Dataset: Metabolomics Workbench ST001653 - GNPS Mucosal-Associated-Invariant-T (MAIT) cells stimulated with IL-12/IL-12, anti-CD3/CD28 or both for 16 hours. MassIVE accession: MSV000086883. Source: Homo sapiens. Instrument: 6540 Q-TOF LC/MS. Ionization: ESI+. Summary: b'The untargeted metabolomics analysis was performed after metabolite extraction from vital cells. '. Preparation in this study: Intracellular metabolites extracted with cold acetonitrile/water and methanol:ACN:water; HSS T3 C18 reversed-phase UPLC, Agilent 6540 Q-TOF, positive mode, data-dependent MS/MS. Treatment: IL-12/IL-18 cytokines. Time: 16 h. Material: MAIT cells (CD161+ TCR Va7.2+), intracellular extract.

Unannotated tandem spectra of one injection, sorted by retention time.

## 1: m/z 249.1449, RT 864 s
strong (>30%): 244.8856 98.9761 249.1449 180.8596 60.9490 93.0688 190.9323 164.0010 118.9101
medium (5-30%): 118.0845 68.0673 180.8851 192.0415 191.0598 111.0796 244.9547 190.9728 205.1903
weak (<5%): 180.9167

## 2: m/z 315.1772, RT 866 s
strong (>30%): 315.1762
medium (5-30%): 259.1262 206.9039 147.1137 167.0011 300.1358 255.1448 297.1067 256.8842 189.1239
weak (<5%): 283.1119 278.8487 279.1561 306.0406 239.1700 239.2180 255.8712 147.1471 221.1765 147.1676 140.1415 206.9683

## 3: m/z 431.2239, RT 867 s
strong (>30%): 431.2264
medium (5-30%): 385.8369 105.0694 256.2627 274.9865 158.9655 364.2133 133.0875 208.0928 352.2097 301.1398 90.9754 319.1508 226.9502 233.0662 337.1226 365.0955 365.1750 173.0764 347.1800 341.2515 328.8997 305.9987 300.1126
weak (<5%): 136.0590 346.2726 285.0608 274.1078 300.8363 165.2131 364.8096 340.7786 133.1255 90.9952

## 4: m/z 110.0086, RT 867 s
strong (>30%): 97.9499
medium (5-30%): 87.0510 97.9891 68.6124 83.8041

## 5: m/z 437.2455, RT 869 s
strong (>30%): 437.2490 350.1627 259.0899 340.1668 148.0579 347.1802 90.9743 363.1701 414.2104
medium (5-30%): 277.1381 251.1187 388.7451 329.7781 305.1692 435.0543 176.0790 299.1432 406.2596 328.9692 323.1517 139.0364 282.8423 365.8078 170.1371 92.8687

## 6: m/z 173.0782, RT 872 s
strong (>30%): 96.9606 101.9396 98.9606 97.9682
medium (5-30%): 100.9705 146.0829 73.9435 96.9861 98.8953 146.1355

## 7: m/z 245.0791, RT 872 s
strong (>30%): 107.9743 84.9595 144.9153 73.0290 105.9539 141.8987
medium (5-30%): 68.9241 126.0939 108.0028 105.9757 144.9477 85.0020
weak (<5%): 108.0196

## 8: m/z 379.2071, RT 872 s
strong (>30%): 379.2056 261.1475 242.8460 274.3138 321.2477 333.1655 185.0586 190.1283 242.0064 237.0807 319.1826 182.9964 374.8669
medium (5-30%): 363.1865 236.1580 323.1210 362.7262 266.8577 324.2348 320.1832 348.4012
weak (<5%): 333.2423 343.7071

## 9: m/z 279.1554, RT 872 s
strong (>30%): 130.0857 107.0707 188.9122 244.1289 224.1218 84.9600
medium (5-30%): 195.0988 90.9747 208.0760 200.1097 190.1602 103.0254 189.0406 188.9736 244.1753 204.9991

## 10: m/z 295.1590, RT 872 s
strong (>30%): 109.0626 262.8517 90.9742 79.0544 212.8312 81.0311 238.1890 276.9112 191.0997 206.8884 180.1030 84.9582 220.9154 218.8932 218.8717
medium (5-30%): 236.9289 264.2700 236.1329 280.1941 109.0829 91.0607 90.9937 183.1713 157.1571 78.9149 288.6991 109.1102
weak (<5%): 238.2336

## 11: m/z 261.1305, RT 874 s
strong (>30%): 261.1296
medium (5-30%): 136.0608 159.0192 71.0477
weak (<5%): 140.8716 178.9241 155.8862 222.1418 140.8829 205.9432 176.1150 91.9980 136.1142 159.0930

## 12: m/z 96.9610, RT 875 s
strong (>30%): 62.9619

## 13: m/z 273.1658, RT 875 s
strong (>30%): 273.1669 135.0008 146.0794 130.9387 242.1540 129.0225 111.0298 137.8740 113.9736 174.1080
medium (5-30%): 167.9073 149.0945 157.9912 151.9905 113.9882 130.9894
weak (<5%): 130.9715

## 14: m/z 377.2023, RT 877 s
strong (>30%): 296.1363 135.1116 278.1295 332.1855 359.1808 116.9212
medium (5-30%): 354.0267 156.1352 242.2009 278.1634 296.2131 347.1852 191.2426 221.0494
weak (<5%): 252.1292 296.2617 135.1525 266.8501

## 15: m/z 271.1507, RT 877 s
strong (>30%): 104.0960 95.0862 209.9344 170.9760 271.1506 163.9102 197.0803
medium (5-30%): 128.0665 84.9588 188.9104 212.1990 156.8878 231.0655 259.7644 171.0037 84.9728 128.0932 104.1370
weak (<5%): 171.0320

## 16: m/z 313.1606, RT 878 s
strong (>30%): 123.0422 313.1603 188.0789 164.8703 167.0654 247.1627
medium (5-30%): 280.1604 189.8581 137.8985 297.1429 254.8701 167.2134
weak (<5%): 123.0955

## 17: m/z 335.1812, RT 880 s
strong (>30%): 80.9465 335.1789 104.9919 165.0862 279.0526 303.1384 71.0474 111.0044 279.1578 83.0215 148.0597
medium (5-30%): 277.1059 133.0620 99.0434 290.0977 276.1656 319.1896 149.1314 66.0070 209.1104 249.1420 143.9357 80.9848 250.1658 279.1038
weak (<5%): 277.1377 266.8689

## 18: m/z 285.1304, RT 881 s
strong (>30%): 285.1296 102.0560 226.8984 96.0407 98.9835 130.8860 192.1101 266.8806 227.0806 110.0066 140.1394 63.0014
medium (5-30%): 93.8886 88.0339 199.9095 226.9423 99.0121 80.9459
weak (<5%): 102.1125

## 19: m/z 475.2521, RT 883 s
strong (>30%): 475.2531
medium (5-30%): 315.1709 457.2478 133.0826 371.7991 201.2349 270.2713 80.9457 372.8357 378.1801 410.8521 181.8991 371.6531 305.1906 435.3395 80.9542 459.2112 378.3907 417.8340
weak (<5%): 282.8663 271.8639 407.8397 339.4185 378.9571 305.9142 311.2912 286.8846 78.9046 443.2782

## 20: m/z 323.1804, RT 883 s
strong (>30%): 323.1823 179.0683 121.0507 86.0975 195.0994 242.0278 136.0735 137.0555 134.0307 229.0290 112.0471 284.1870 293.1322 74.0593 80.9482 275.1617
medium (5-30%): 263.1263 293.3577 189.0419 293.1661 237.1444 249.1375 134.9998 112.0645 308.1886 204.1024 250.0751 179.1244 277.3259 250.9798

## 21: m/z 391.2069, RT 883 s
strong (>30%): 391.2068 164.0410 271.0234 80.9498
medium (5-30%): 278.0877 376.2089 85.0262 305.8636 361.2360 361.1973 335.1759 346.1936 124.9389 263.0525 179.8652 293.1689 251.1254 349.1929 224.1113
weak (<5%): 375.2021 138.8160 271.8169 119.9526 85.0501 80.9718 376.2563 164.0966 184.0701 271.1004

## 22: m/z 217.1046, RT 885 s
strong (>30%): 66.0194 136.9055 217.1034
medium (5-30%): 155.0688 95.0835 176.9563
weak (<5%): 66.0661

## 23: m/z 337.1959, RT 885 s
strong (>30%): 337.1969 107.0846 307.1908 159.0369
medium (5-30%): 159.0764 323.2038 224.9434 248.8551 287.1582 80.9474 119.0803 251.0726 294.1615 208.1011 306.1698
weak (<5%): 107.1134 307.2428 264.1818 251.9353

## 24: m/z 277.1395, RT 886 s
strong (>30%): 109.0646 277.1417 84.9589 154.0539 236.1720 152.0681 208.9327 80.9461
medium (5-30%): 145.1023 242.8581 85.0000
weak (<5%): 154.1103

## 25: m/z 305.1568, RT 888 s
strong (>30%): 305.1568
medium (5-30%): 174.9627 288.1945 95.0479 275.1588
weak (<5%): 245.1117 175.0260 296.9991

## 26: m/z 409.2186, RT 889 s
strong (>30%): 409.2212 335.1418 138.0062 212.9702 271.2925 286.9341 293.1638 165.0515 222.1444 197.0799 149.1302
medium (5-30%): 275.8902 295.1494 65.9953 123.0387 337.1580 377.7677 291.1535 263.1572 205.8939 337.1960 374.8047 274.7928 377.8890 377.4627 375.1753
weak (<5%): 243.7968 222.1937 68.9068 274.8780 138.0505 66.0123 149.1657

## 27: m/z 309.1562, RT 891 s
strong (>30%): 173.1309 157.1184 179.1062 291.1197 102.9694 123.1161 158.9339 95.0839 91.0529 233.8562
medium (5-30%): 249.1110 300.2734 279.1532 280.7919 183.9570 91.0726 190.9253 119.0872 157.1454 263.2078 156.1555
weak (<5%): 292.1207 179.1450 291.1810

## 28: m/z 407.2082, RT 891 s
strong (>30%): 226.1131 83.0483 135.0397 101.0588 238.0348 251.1217 158.9646 96.0196 259.0668 83.0837 333.1679 307.1475 335.1786 348.2056 392.2079 295.8752 224.8962 324.8247
medium (5-30%): 274.8827 377.2131 378.2327 307.8491 363.2098 331.2059 368.0128 322.1393 304.0175 376.2213 389.2293 101.0824 278.0469

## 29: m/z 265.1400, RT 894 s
strong (>30%): 183.0675 110.9765 143.1032 205.1239 85.9971 193.1314 135.0377
medium (5-30%): 209.1154 180.8667 233.2659 183.1320 191.1945 111.0064
weak (<5%): 86.0326

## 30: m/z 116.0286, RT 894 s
strong (>30%): 91.0518 72.9842 72.0809
weak (<5%): 72.1054

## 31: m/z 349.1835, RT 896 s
strong (>30%): 258.8480 203.1014 305.1701 151.1093 319.1491 229.8625 268.9161 163.0681 319.9831 137.1029 335.8341 293.1273
medium (5-30%): 333.7727 176.9287 282.8144 320.2816 305.2076 137.1170 265.9751 320.7424 215.1255 258.8953 324.3360 203.1472 333.8587 320.0156

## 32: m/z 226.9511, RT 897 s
strong (>30%): 86.0585 98.9944 185.1181 130.0849 84.9581 156.9755 60.8947
medium (5-30%): 99.0255 86.0877
weak (<5%): 185.1609

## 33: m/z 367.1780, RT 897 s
strong (>30%): 149.0550 99.0429 123.0423 232.9760 164.9264 100.9911 175.0737 251.1223 235.0916 153.0508 222.9134 255.9884 259.0829
medium (5-30%): 148.9500 237.1861 157.9126 237.8516 285.7868 335.1838 296.8085 354.1306 237.7287 143.8560 82.0957 121.1238 323.1520 164.9627 327.6643 123.0776
weak (<5%): 251.1904

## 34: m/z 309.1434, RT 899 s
strong (>30%): 69.0321 110.9733 93.0679 266.1915 291.1681 293.1334 203.1121
medium (5-30%): 277.0997 157.9130 292.1799 277.7164 187.8624 248.8764 93.0959 266.2531 291.2173
weak (<5%): 291.2529

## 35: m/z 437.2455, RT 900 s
strong (>30%): 437.2485 128.9507 405.2250 89.0611
medium (5-30%): 333.1241 136.0603 102.0891 408.2339 303.1148 362.7063 219.0859 352.8706 221.1118 405.2521 183.1055 366.1897 419.2517 317.2076 295.1374 268.9495 404.8209 220.9325 219.1339 401.7888 236.0986 242.9062 377.1992
weak (<5%): 328.2125 360.9587 362.3153 308.8353

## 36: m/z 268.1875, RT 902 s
strong (>30%): 197.0952 90.9733 133.0686 229.1005 84.9575 209.0851 195.0975 123.0398 236.1602 178.8779
medium (5-30%): 253.1405 232.8936 182.9156 222.8902 223.1281 170.1005 222.9088
weak (<5%): 197.1438 195.1352

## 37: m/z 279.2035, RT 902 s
strong (>30%): 279.2026 181.0872 183.0585 108.0877 189.0428 161.1295 84.9630
medium (5-30%): 105.8588 233.1167 257.0475 233.0702 114.1282 204.1007 236.1492 110.0511 181.1220 233.2707 257.1310 181.1414
weak (<5%): 183.0974

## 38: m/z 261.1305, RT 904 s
strong (>30%): 261.1310
medium (5-30%): 214.2126 67.0526 125.0944 131.0459 74.0594 187.9098 215.8832 186.9007 222.0386
weak (<5%): 206.1188 161.0936 198.9295 214.2534 144.1154 125.1168 67.0823

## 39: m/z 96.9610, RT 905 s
strong (>30%): 81.2337

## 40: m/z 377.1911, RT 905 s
strong (>30%): 377.1913
medium (5-30%): 205.0820 345.1674 221.0533 235.1882 229.9122 186.9067 248.1337 175.1437 69.0687 211.1106 319.1501 362.2281 218.9148 218.8736 224.0433 225.1039 270.7642 312.8302 151.0280 346.2383 133.0836
weak (<5%): 151.0757 275.0155 181.0773 209.2551 264.1682 375.4084 151.9935 205.1205 243.1125 287.9492 238.3030 175.1826 363.3093 345.2307
